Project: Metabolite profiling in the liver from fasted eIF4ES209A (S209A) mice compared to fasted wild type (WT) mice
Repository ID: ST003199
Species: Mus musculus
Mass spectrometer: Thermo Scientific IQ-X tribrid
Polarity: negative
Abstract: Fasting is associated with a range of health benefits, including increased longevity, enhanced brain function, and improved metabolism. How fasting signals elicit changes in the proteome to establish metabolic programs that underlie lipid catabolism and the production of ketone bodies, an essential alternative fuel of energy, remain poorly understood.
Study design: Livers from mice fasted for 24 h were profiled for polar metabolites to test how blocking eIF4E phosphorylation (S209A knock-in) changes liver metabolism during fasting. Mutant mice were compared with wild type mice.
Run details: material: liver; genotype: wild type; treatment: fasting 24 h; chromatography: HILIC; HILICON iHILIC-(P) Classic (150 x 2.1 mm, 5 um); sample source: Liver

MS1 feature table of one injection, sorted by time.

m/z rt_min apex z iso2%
74.026 7.94 2.7e4 - -
145.014 7.94 2.7e4 - -
88.988 7.94 2.6e4 - -
163.025 7.94 2.6e4 - -
114.936 7.94 2.5e4 - -
239.140 7.94 2.4e4 - -
259.094 7.94 2.3e4 - -
126.056 7.94 2.3e4 - -
278.088 7.94 2.2e4 - -
406.002 7.94 2.2e4 - -
246.017 7.94 2.2e4 - -
120.997 7.94 2.1e4 - -
229.072 7.94 2.0e4 - -
185.057 7.94 1.7e4 - -
136.033 7.94 1.7e4 - -
322.046 7.94 1.7e4 - -
142.999 7.94 1.6e4 - -
307.103 7.94 1.6e4 - -
202.072 7.94 1.6e4 - -
210.911 7.94 1.5e4 - -
118.999 7.94 1.3e4 - -
270.029 7.94 1.3e4 - -
304.061 7.94 1.3e4 - -
185.046 7.94 1.2e4 - -
164.562 7.94 1.2e4 - -
359.121 7.94 1.2e4 - -
72.009 7.94 1.2e4 - -
308.187 7.94 1.2e4 - -
113.061 7.94 1.1e4 - -
199.061 7.94 1.1e4 - -
245.067 7.94 1.1e4 - -
316.115 7.94 1.0e4 - -
231.051 7.94 1.0e4 - -
296.114 7.94 1.0e4 - -
243.088 7.94 1.0e4 - -
185.082 7.94 9.3e3 - -
323.110 7.94 9.2e3 - -
241.072 7.94 9.0e3 - -
126.020 7.94 8.9e3 - -
158.046 7.94 8.8e3 - -
445.981 7.94 8.6e3 - -
150.995 7.96 5.1e4 - -
116.929 7.96 4.4e4 - -
100.934 7.96 3.0e4 - -
115.921 7.96 2.7e4 - -
177.041 7.96 2.7e4 - -
194.906 7.96 2.6e4 - -
268.050 7.96 2.4e4 - -
184.062 7.96 2.3e4 - -
102.020 7.96 2.3e4 - -
150.034 7.96 2.1e4 - -
127.897 7.96 1.9e4 - -
191.056 7.96 1.7e4 - -
186.041 7.96 1.6e4 - -
345.142 7.96 1.5e4 - -
247.040 7.96 1.2e4 - -
149.046 7.96 1.1e4 - -
181.014 7.96 1.1e4 - -
216.088 7.96 9.1e3 - -
309.171 7.96 9.0e3 - -
189.077 7.96 8.8e3 - -
159.030 7.99 6.3e4 - -
140.072 7.99 5.9e4 1 -
112.988 7.99 3.9e4 - -
187.061 7.99 3.6e4 - -
132.025 7.99 3.4e4 - -
276.109 7.99 2.5e4 - -
209.013 7.99 2.0e4 - -
143.071 7.99 2.0e4 - -
133.027 7.99 1.6e4 - -
134.895 7.99 1.6e4 - -
504.116 7.99 1.3e4 - -
213.052 7.99 1.1e4 - -
127.040 7.99 1.0e4 - -
579.064 7.99 9.4e3 - -
88.042 7.99 9.2e3 - -
114.020 8.01 8.2e4 - -
130.051 8.01 4.6e4 - -
396.116 8.01 3.9e4 - -
272.054 8.01 3.0e4 1 -
189.041 8.01 2.8e4 - -
143.976 8.01 2.6e4 - -
250.003 8.01 2.2e4 - -
521.133 8.01 2.0e4 - -
682.128 8.01 2.0e4 - -
154.012 8.01 1.8e4 - -
231.956 8.01 1.6e4 - -
89.044 8.01 1.3e4 - -
625.161 8.01 1.2e4 - -
264.091 8.01 1.1e4 - -
352.126 8.01 8.6e3 - -
308.099 8.04 1.0e5 1 -
211.038 8.04 6.8e4 - -
262.093 8.04 5.5e4 - -
142.051 8.04 4.6e4 - -
154.027 8.04 1.9e4 - -
213.017 8.04 1.8e4 - -
243.099 8.04 1.7e4 - -
289.104 8.04 1.5e4 - -
561.112 8.04 1.3e4 - -
187.025 8.04 1.2e4 - -
290.088 8.04 1.1e4 - -
140.012 8.04 9.5e3 - -
265.025 8.06 4.2e4 - -
308.031 8.06 3.1e4 - -
580.122 8.06 2.4e4 1 -
116.047 8.06 1.4e4 - -
254.034 8.06 1.3e4 - -
85.125 8.06 1.3e4 - -
372.963 8.06 1.3e4 - -
234.697 8.06 1.1e4 - -
236.031 8.06 1.1e4 - -
214.036 8.06 9.7e3 - -
489.141 8.06 8.7e3 - -
273.021 8.06 8.5e3 - -
254.698 8.09 1.2e5 3 -
290.034 8.09 1.1e5 1 4
85.123 8.09 2.0e4 - -
788.089 8.09 1.5e4 1 -
198.041 8.09 1.4e4 - -
397.116 8.09 1.4e4 - -
154.051 8.09 1.3e4 - -
315.023 8.09 9.5e3 - -
225.099 8.09 8.4e3 - -
122.985 8.12 7.5e4 - -
168.043 8.12 5.6e4 - -
225.065 8.12 4.9e4 - -
95.962 8.12 3.7e4 - -
152.012 8.12 3.5e4 - -
949.174 8.12 3.1e4 1 -
203.056 8.12 2.4e4 - -
307.115 8.12 1.9e4 - -
280.036 8.12 1.7e4 - -
242.080 8.12 1.7e4 - -
304.115 8.14 1.2e5 1 -
87.045 8.14 3.7e4 - -
343.091 8.14 2.8e4 - -
202.036 8.14 1.8e4 - -
162.041 8.14 1.4e4 - -
250.093 8.14 1.2e4 - -
144.030 8.14 1.1e4 - -
330.060 8.14 1.1e4 - -
217.083 8.14 1.1e4 - -
111.508 8.14 1.1e4 - -
143.916 8.14 8.5e3 - -
116.035 8.17 1.2e5 - -
98.025 8.17 9.8e4 - -
200.057 8.17 8.0e4 - -
245.078 8.17 5.7e4 - -
156.067 8.17 4.3e4 - -
227.067 8.17 2.2e4 - -
382.100 8.17 2.1e4 - -
317.992 8.17 1.4e4 - -
116.935 8.17 1.1e4 - -
184.038 8.17 1.1e4 - -
423.030 8.19 5.9e4 1 -
176.936 8.19 3.2e4 - -
273.966 8.19 3.2e4 - -
301.966 8.19 2.0e4 - -
108.530 8.19 1.7e4 - -
191.056 8.19 1.5e4 - -
191.997 8.19 1.2e4 - -
135.971 8.19 9.7e3 - -
84.045 8.19 8.9e3 - -
174.088 8.22 1.4e5 1 -
131.083 8.22 1.1e5 1 -
529.118 8.22 4.4e4 - -
86.517 8.22 2.0e4 - -
156.038 8.22 2.0e4 - -
239.023 8.22 1.4e4 - -
194.013 8.22 1.2e4 - -
478.090 8.25 5.7e4 1 -
333.059 8.25 5.0e4 - -
116.983 8.25 2.2e4 - -
396.037 8.25 1.9e4 - -
367.065 8.25 1.8e4 - -
513.122 8.25 8.3e3 - -
537.016 8.27 4.6e4 - -
192.989 8.27 4.5e4 - -
518.069 8.27 4.3e4 1 -
515.034 8.27 4.2e4 - -
365.002 8.27 2.8e4 - -
472.063 8.27 2.7e4 - -
382.095 8.27 1.6e4 - -
85.755 8.27 1.4e4 - -
85.756 8.27 1.1e4 - -
208.962 8.27 1.1e4 - -
455.154 8.27 1.0e4 - -
152.996 8.27 9.2e3 - -
296.021 8.27 9.0e3 - -
203.067 8.30 1.3e5 1 -
185.057 8.30 8.1e4 - -
171.015 8.30 7.1e4 - -
250.973 8.30 2.2e4 - -
154.975 8.30 2.1e4 - -
253.998 8.30 2.0e4 - -
363.034 8.30 1.9e4 - -
375.081 8.30 1.7e4 - -
560.080 8.30 1.7e4 - -
677.076 8.30 1.6e4 - -
171.020 8.30 1.5e4 - -
229.083 8.30 1.3e4 - -
268.937 8.30 1.2e4 - -
261.008 8.30 1.2e4 - -
366.966 8.30 1.1e4 - -
383.015 8.30 9.2e3 - -
379.028 8.30 8.4e3 - -
640.143 8.32 4.6e4 1 -
362.032 8.32 2.6e4 - -
303.049 8.32 2.2e4 - -
331.126 8.32 2.0e4 - -
122.025 8.32 2.0e4 - -
166.015 8.32 1.8e4 - -
254.034 8.32 1.8e4 - -
194.059 8.32 9.9e3 - -
117.012 8.32 9.9e3 - -
211.001 8.35 1.3e5 - -
173.540 8.35 4.3e4 - -
253.050 8.35 1.8e4 - -
274.105 8.35 1.7e4 - -
365.049 8.35 1.6e4 - -
670.092 8.35 1.4e4 - -
698.149 8.35 1.2e4 - -
517.024 8.35 8.4e3 - -
792.165 8.37 3.9e4 1 -
323.011 8.37 2.9e4 - -
138.980 8.37 2.4e4 - -
323.051 8.37 2.2e4 - -
459.031 8.37 2.2e4 - -
80.757 8.37 1.7e4 - -
334.126 8.37 1.3e4 - -
73.031 8.37 1.0e4 - -
319.044 8.40 6.5e4 1 -
422.954 8.40 5.2e4 1 -
117.014 8.40 4.9e4 - -
247.049 8.40 3.9e4 - -
230.022 8.40 2.8e4 - -
345.011 8.40 2.2e4 - -
630.112 8.40 2.0e4 1 -
531.051 8.40 1.9e4 - -
280.023 8.40 1.5e4 - -
659.114 8.40 1.5e4 - -
80.758 8.40 1.4e4 - -
71.896 8.40 1.2e4 - -
717.119 8.40 1.2e4 - -
71.897 8.40 8.7e3 - -
117.028 8.40 8.3e3 - -
558.065 8.43 9.1e4 1 -
811.136 8.43 5.5e4 1 -
258.038 8.43 4.5e4 - -
530.106 8.43 3.0e4 - -
171.041 8.43 1.7e4 - -
416.027 8.43 1.7e4 - -
471.066 8.43 1.2e4 - -
547.122 8.43 9.8e3 - -
85.029 8.45 1.2e5 1 -
133.014 8.45 1.0e5 - -
193.035 8.45 5.9e4 1 -
147.036 8.45 3.0e4 - -
337.056 8.45 2.8e4 - -
147.035 8.48 3.9e4 - -
190.018 8.48 3.6e4 - -
930.110 8.48 3.4e4 1 -
239.034 8.48 2.5e4 - -
332.039 8.48 2.3e4 - -
225.007 8.48 2.3e4 - -
97.029 8.48 1.8e4 - -
141.019 8.48 1.5e4 - -
181.018 8.48 1.5e4 - -
116.035 8.50 1.4e5 - -
300.049 8.50 9.7e4 1 -
240.018 8.50 8.8e4 - -
314.019 8.50 4.5e4 - -
606.015 8.50 2.5e4 - -
260.089 8.50 2.4e4 - -
198.054 8.50 2.0e4 - -
280.104 8.50 1.7e4 - -
426.162 8.50 1.6e4 - -
227.033 8.50 1.0e4 - -
328.937 8.50 8.4e3 - -
166.018 8.53 1.4e5 - -
136.991 8.53 8.8e4 - -
111.020 8.53 5.8e4 - -
98.967 8.53 2.2e4 - -
151.518 8.53 1.9e4 - -
151.522 8.53 1.4e4 - -
198.980 8.53 9.6e3 - -
210.029 8.56 8.7e4 - -
628.056 8.56 5.5e4 1 -
91.030 8.56 5.1e4 - -
448.113 8.56 5.0e4 1 -
194.997 8.56 3.8e4 - -
145.014 8.56 3.8e4 - -
202.072 8.56 3.2e4 - -
93.035 8.56 2.2e4 - -
92.022 8.56 1.5e4 - -
627.122 8.56 1.5e4 - -
94.030 8.56 1.4e4 - -
644.029 8.56 1.4e4 - -
192.018 8.56 1.3e4 - -
212.835 8.56 1.1e4 - -
161.009 8.56 1.1e4 - -
134.895 8.56 9.7e3 - -
166.054 8.58 1.3e5 - -
172.025 8.58 1.3e5 1 -
93.001 8.58 1.1e5 - -
275.125 8.58 1.0e5 - -
190.036 8.58 9.9e4 - -
80.965 8.58 8.5e4 - -
154.015 8.58 6.0e4 - -
183.006 8.58 4.9e4 - -
116.929 8.58 3.7e4 - -
100.986 8.58 3.3e4 - -
105.936 8.58 3.2e4 - -
351.098 8.58 3.2e4 - -
273.038 8.58 3.0e4 - -
280.013 8.58 2.8e4 - -
100.040 8.58 2.5e4 - -
362.049 8.58 2.5e4 - -
110.025 8.58 1.9e4 - -
116.960 8.58 1.7e4 - -
382.118 8.58 1.6e4 - -
107.934 8.58 1.5e4 - -
208.029 8.58 1.2e4 - -
233.078 8.58 1.2e4 - -
111.000 8.58 1.1e4 - -
214.833 8.58 1.1e4 - -
233.030 8.58 9.9e3 - -
392.113 8.58 9.6e3 - -
148.044 8.58 9.2e3 - -
143.916 8.58 8.6e3 - -
597.147 8.61 1.0e5 - -
223.046 8.61 9.1e4 1 -
207.015 8.61 7.6e4 - -
397.995 8.61 7.2e4 - -
148.531 8.61 7.0e4 - -
470.083 8.61 4.5e4 - -
613.140 8.61 4.1e4 1 -
103.999 8.61 2.6e4 - -
215.056 8.61 1.7e4 - -
90.010 8.61 1.6e4 - -
90.971 8.61 1.5e4 - -
243.027 8.61 1.4e4 - -
278.088 8.61 1.4e4 - -
160.025 8.61 1.4e4 - -
290.099 8.61 1.3e4 - -
89.043 8.61 1.2e4 - -
130.999 8.61 1.1e4 - -
236.035 8.61 9.7e3 - -
74.517 8.61 9.6e3 - -
405.074 8.63 1.4e5 1 -
115.040 8.63 5.9e4 - -
105.019 8.63 4.9e4 - -
396.047 8.63 4.9e4 - -
216.051 8.63 4.6e4 - -
202.033 8.63 4.4e4 - -
96.960 8.63 4.3e4 - -
167.002 8.63 3.3e4 - -
991.209 8.63 3.1e4 1 -
222.062 8.63 2.8e4 - -
267.028 8.63 2.6e4 - -
221.067 8.63 2.1e4 - -
239.077 8.63 1.2e4 - -
154.051 8.63 1.1e4 - -
332.039 8.66 8.9e4 - -
268.983 8.66 8.5e4 - -
355.088 8.66 5.5e4 1 -
421.006 8.66 3.9e4 - -
159.030 8.66 3.2e4 - -
262.003 8.66 2.3e4 - -
182.997 8.69 3.5e4 - -
695.087 8.69 2.8e4 1 -
277.033 8.69 2.4e4 - -
453.065 8.69 2.0e4 - -
157.014 8.69 1.7e4 - -
329.732 8.69 1.1e4 3 -
173.016 8.71 7.8e4 2 -
774.069 8.71 3.6e4 1 -
219.978 8.71 2.6e4 - -
542.994 8.71 2.1e4 - -
176.943 8.71 1.7e4 - -
96.964 8.71 1.7e4 - -
404.053 8.71 1.5e4 - -
174.947 8.71 1.4e4 - -
618.085 8.71 1.0e4 - -
433.942 8.71 9.0e3 - -
96.979 8.71 8.5e3 - -
523.999 8.74 8.4e4 1 -
158.925 8.74 4.7e4 - -
390.900 8.74 3.8e4 - -
331.574 8.74 3.3e4 2 -
216.928 8.74 3.0e4 - -
444.033 8.74 2.7e4 - -
308.057 8.74 2.7e4 - -
231.028 8.74 2.0e4 - -
853.051 8.74 1.6e4 1 -
621.976 8.74 1.5e4 - -
254.913 8.74 1.4e4 - -
97.974 8.74 1.4e4 - -
198.918 8.74 1.3e4 - -
